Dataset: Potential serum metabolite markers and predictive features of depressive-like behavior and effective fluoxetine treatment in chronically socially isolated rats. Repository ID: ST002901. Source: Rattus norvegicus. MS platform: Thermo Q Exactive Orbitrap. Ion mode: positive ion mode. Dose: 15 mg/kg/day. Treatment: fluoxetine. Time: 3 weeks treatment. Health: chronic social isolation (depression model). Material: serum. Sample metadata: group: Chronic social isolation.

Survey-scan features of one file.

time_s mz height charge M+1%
13 83.0602 5.2e7 1 5
52 83.0602 6.5e7 - -
52 429.3716 3.0e7 1 35
52 447.3821 2.9e6 1 32
52 367.3348 2.8e6 1 30
52 445.3662 2.3e6 - -
52 722.6054 1.9e6 - -
52 671.5736 1.9e6 1 48
52 664.4551 1.7e6 - -
56 369.3505 1.9e7 1 30
56 235.0893 1.1e7 - -
56 338.3407 6.2e6 - -
56 228.1952 4.9e6 - -
56 301.2152 2.7e6 - -
56 118.0648 2.2e6 - -
56 303.2308 1.7e6 - -
62 84.0635 6.3e6 1 2
62 195.1222 5.5e6 - -
62 100.0754 4.0e6 - -
62 73.0647 3.3e6 - -
62 95.0602 2.7e6 - -
62 300.2007 2.4e6 - -
62 61.0397 2.2e6 - -
62 60.0445 1.7e6 - -
66 104.1067 2.4e6 1 5
66 210.1482 2.0e6 - -
69 254.0935 5.1e6 1 13
69 152.1066 3.5e6 - -
76 183.1011 2.9e6 - -
79 146.0597 1.8e6 - -
83 240.0778 1.2e7 1 13
83 210.1118 6.3e6 - -
83 268.1533 2.8e6 - -
86 195.1223 2.9e6 1 8
90 239.1481 2.3e6 - -
93 123.0550 4.6e7 1 7
93 118.0648 1.1e7 - -
93 100.0754 9.3e6 1 5
93 124.0390 2.2e6 - -
93 300.2006 1.8e6 - -
96 83.0602 6.8e7 - -
96 426.3202 6.3e6 - -
96 146.0597 3.8e6 - -
96 206.1382 3.7e6 - -
96 111.0550 2.8e6 - -
106 220.1174 1.2e7 1 9
109 153.0655 1.2e8 1 7
109 83.0602 8.1e7 1 0
109 177.0654 5.9e7 1 10
109 154.0495 2.4e7 - -
109 386.1353 9.0e6 1 19
109 136.0389 7.8e6 1 6
115 166.0414 1.7e7 1 16
115 456.1671 3.4e6 - -
115 233.0912 2.0e6 - -
122 185.1280 8.8e6 1 10
122 649.4741 8.5e6 1 43
122 126.0910 2.7e6 - -
122 408.2034 2.5e6 - -
122 224.0741 2.4e6 1 8
125 224.0831 2.9e8 1 13
125 207.0567 7.6e7 1 12
125 125.0149 2.8e7 1 7
125 179.0617 1.8e7 1 12
125 168.0384 9.8e6 1 10
125 206.0726 4.1e6 1 11
125 163.0304 2.4e6 1 10
125 189.0461 2.1e6 1 14
125 165.0097 1.7e6 1 11
128 151.0610 4.2e6 1 3
128 374.1363 3.0e6 - -
128 298.0956 2.2e6 - -
132 83.0602 9.1e7 1 5
132 81.0446 6.2e6 - -
141 254.0934 4.7e6 1 13
144 81.0447 4.7e6 - -
144 267.1154 4.0e6 1 12
148 176.0913 2.8e6 1 7
148 158.0808 2.7e6 1 7
148 116.0704 1.7e6 1 6
158 86.0598 2.8e6 1 10
158 251.1206 2.1e6 1 13
161 150.0581 1.5e7 1 5
161 649.4746 1.9e6 1 46
165 147.0761 2.6e6 - -
168 139.0499 5.1e6 - -
168 170.0808 2.8e6 1 8
171 184.0600 2.4e6 1 7
174 83.0602 8.5e7 - -
174 162.0576 1.4e7 - -
174 168.0384 3.8e6 - -
178 126.0182 1.9e6 - -
178 454.2089 1.9e6 - -
181 166.0650 1.3e7 1 4
181 163.0613 4.1e6 - -
181 164.0537 2.4e6 - -
184 360.3611 2.5e7 1 26
184 388.3924 1.5e7 1 28
184 238.0888 9.1e6 1 13
184 238.0826 3.8e6 - -
187 238.0988 1.4e9 1 14
187 125.0150 5.4e7 1 8
187 207.0567 5.3e7 1 12
187 166.0414 4.6e7 1 10
187 179.0618 2.3e7 1 12
187 220.0882 1.9e7 1 14
187 163.0304 4.2e6 1 10
187 152.0257 3.8e6 1 13
187 128.0618 2.0e6 - -
191 332.3299 4.1e7 1 26
191 238.0863 9.2e6 1 13
191 238.1088 7.8e6 1 14
191 239.0967 5.8e6 - -
191 84.0635 3.7e6 - -
191 189.0461 3.5e6 1 13
191 165.0098 3.2e6 1 6
191 165.0462 2.8e6 - -
191 241.0932 2.6e6 - -
191 238.0791 1.9e6 - -
194 304.2987 2.2e7 1 21
194 721.2091 2.2e6 1 44
197 264.0528 1.7e6 - -
200 412.3196 1.9e6 - -
204 83.0602 7.9e7 - -
204 102.0658 1.2e7 - -
207 298.3459 4.3e6 1 20
210 121.0717 2.0e7 1 2
210 61.0400 1.0e7 1 8
210 62.0430 1.0e7 - -
210 62.0367 6.6e6 - -
210 61.0416 4.5e6 1 7
210 100.0755 4.3e6 - -
213 224.0831 9.6e7 1 13
213 102.0660 7.1e7 1 4
213 61.0413 3.9e6 1 8
213 61.0383 3.2e6 1 10
216 207.0567 2.6e7 1 13
220 81.0446 5.6e6 - -
223 84.0635 3.2e6 - -
226 258.2782 1.8e6 - -
229 83.0602 7.9e7 1 0
233 221.1192 7.0e6 - -
233 477.1893 4.2e6 1 27
233 230.2473 1.8e6 - -
236 221.1103 2.1e9 1 13
236 504.2084 1.8e7 - -
236 222.1086 9.9e6 - -
236 441.2126 5.2e6 1 21
236 164.0524 2.9e6 1 6
236 147.0914 1.6e6 - -
239 83.0602 8.2e7 1 0
239 133.0605 5.1e6 - -
239 130.1588 1.8e6 - -
246 238.0988 1.1e9 1 14
246 207.0566 4.1e7 1 13
246 125.0150 3.9e7 1 7
246 166.0414 3.6e7 1 8
246 179.0617 1.8e7 1 11
246 220.0882 1.5e7 - -
246 239.0967 5.2e6 - -
246 222.0854 4.8e6 1 14
246 163.0304 3.3e6 1 11
246 189.0461 2.6e6 1 10
246 152.0257 2.2e6 1 14
246 240.0830 2.2e6 - -
246 165.0098 2.1e6 - -
246 237.1051 2.1e6 - -
246 240.0856 2.0e6 - -
246 241.0932 1.8e6 - -
246 165.0462 1.8e6 1 18
246 219.0942 1.7e6 - -
249 83.0602 9.4e7 1 5
249 81.0446 6.4e6 - -
249 95.0602 2.6e6 - -
252 517.3293 2.7e6 1 27
255 346.3305 2.7e6 1 20
259 61.0398 1.0e7 - -
259 302.3045 9.2e6 1 20
262 83.0602 7.8e7 - -
262 253.0998 1.9e7 1 13
262 102.0660 2.9e6 - -
265 318.2994 1.5e7 1 19
265 61.0398 9.5e6 - -
265 362.3253 2.4e6 1 21
269 83.0603 7.1e7 - -
269 274.2733 3.5e7 1 17
275 290.2680 3.5e6 1 15
278 134.0598 2.9e7 1 8
278 246.2420 6.0e6 1 15
278 84.0634 2.8e6 - -
282 237.1051 1.2e7 1 12
282 95.0602 2.7e6 - -
285 61.0398 7.7e6 - -
288 139.0499 8.3e6 1 7
292 83.0602 5.4e7 - -
292 262.2370 1.8e6 1 15
295 61.0398 6.1e6 - -
298 218.2110 4.4e6 1 12
298 136.0616 4.0e6 1 5
302 334.2368 3.0e6 1 20
